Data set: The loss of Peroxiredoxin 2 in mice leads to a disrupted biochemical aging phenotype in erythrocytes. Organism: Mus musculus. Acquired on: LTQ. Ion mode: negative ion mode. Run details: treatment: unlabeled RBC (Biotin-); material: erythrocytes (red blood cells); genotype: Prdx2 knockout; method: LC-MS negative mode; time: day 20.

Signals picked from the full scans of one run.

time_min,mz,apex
5.45,691.2,5.8e3
5.45,795.5,5.5e3
5.45,688.6,4.2e3
5.45,710.5,3.8e3
5.46,885.2,8.7e3
5.46,650.7,8.5e3
5.46,651.8,7.7e3
5.46,692.3,6.8e3
5.46,193.2,6.6e3
5.46,675.1,6.0e3
5.46,604.4,4.4e3
5.46,378.3,1.5e4
5.46,869.6,1.1e4
5.46,383.2,1.1e4
5.46,550.3,1.0e4
5.46,762.4,9.5e3
5.46,506.9,8.6e3
5.47,454.6,1.1e4
5.47,652.5,7.7e3
5.47,590.9,7.1e3
5.47,597.5,1.4e4
5.47,704.3,1.2e4
5.47,455.7,1.1e4
5.47,468.4,1.1e4
5.47,598.2,1.1e4
5.47,498.3,7.8e3
5.47,567.1,5.7e3
5.48,367.9,1.6e4
5.48,374.6,1.4e4
5.48,584.7,1.4e4
5.48,262.3,1.3e4
5.48,694.5,9.8e3
5.48,132.2,9.7e3
5.48,663.9,9.6e3
5.48,408.3,9.6e3
5.48,108.1,9.3e3
5.48,775.6,9.0e3
5.48,774.4,8.9e3
5.48,580.2,8.5e3
5.48,627.7,7.3e3
5.49,666.5,1.2e4
5.49,407.4,1.2e4
5.49,918.5,1.2e4
5.49,223.2,1.2e4
5.49,726.8,1.1e4
5.49,275.0,1.1e4
5.49,600.9,1.0e4
5.49,702.5,9.9e3
5.49,368.6,7.8e3
5.49,602.1,7.3e3
5.49,401.4,9.5e3
5.49,289.3,7.6e3
5.49,724.1,6.0e3
5.49,677.7,5.8e3
5.49,617.7,4.7e3
5.50,343.2,1.6e4
5.50,397.2,1.2e4
5.50,212.1,1.2e4
5.50,806.5,8.9e3
5.50,619.4,8.6e3
5.50,125.2,7.9e3
5.50,682.1,7.5e3
5.50,287.4,6.3e3
5.50,487.0,6.1e3
5.50,595.6,4.4e3
5.51,242.3,1.3e4
5.51,244.2,1.2e4
5.51,460.9,9.9e3
5.51,180.1,8.1e3
5.51,477.8,7.5e3
5.51,678.7,6.8e3
5.51,676.0,6.5e3
5.51,656.7,6.2e3
5.51,607.7,5.5e3
5.51,204.3,5.5e3
5.51,240.3,4.6e3
5.51,226.2,3.9e3
5.51,816.4,3.8e3
5.51,742.5,2.8e3
5.51,626.9,1.6e4
5.51,564.8,1.5e4
5.51,356.4,1.5e4
5.51,373.8,1.3e4
5.51,433.4,1.2e4
5.51,419.5,1.1e4
5.51,387.1,1.0e4
5.51,636.7,9.9e3
5.51,363.4,9.7e3
5.51,578.5,9.4e3
5.51,820.7,8.7e3
5.51,251.3,8.4e3
5.51,663.6,8.3e3
5.51,142.2,7.1e3
5.51,709.4,6.4e3
5.51,465.4,6.2e3
5.51,160.1,5.7e3
5.51,582.4,5.2e3
5.51,577.5,3.2e3
5.51,504.6,2.6e3
5.52,103.2,1.6e4
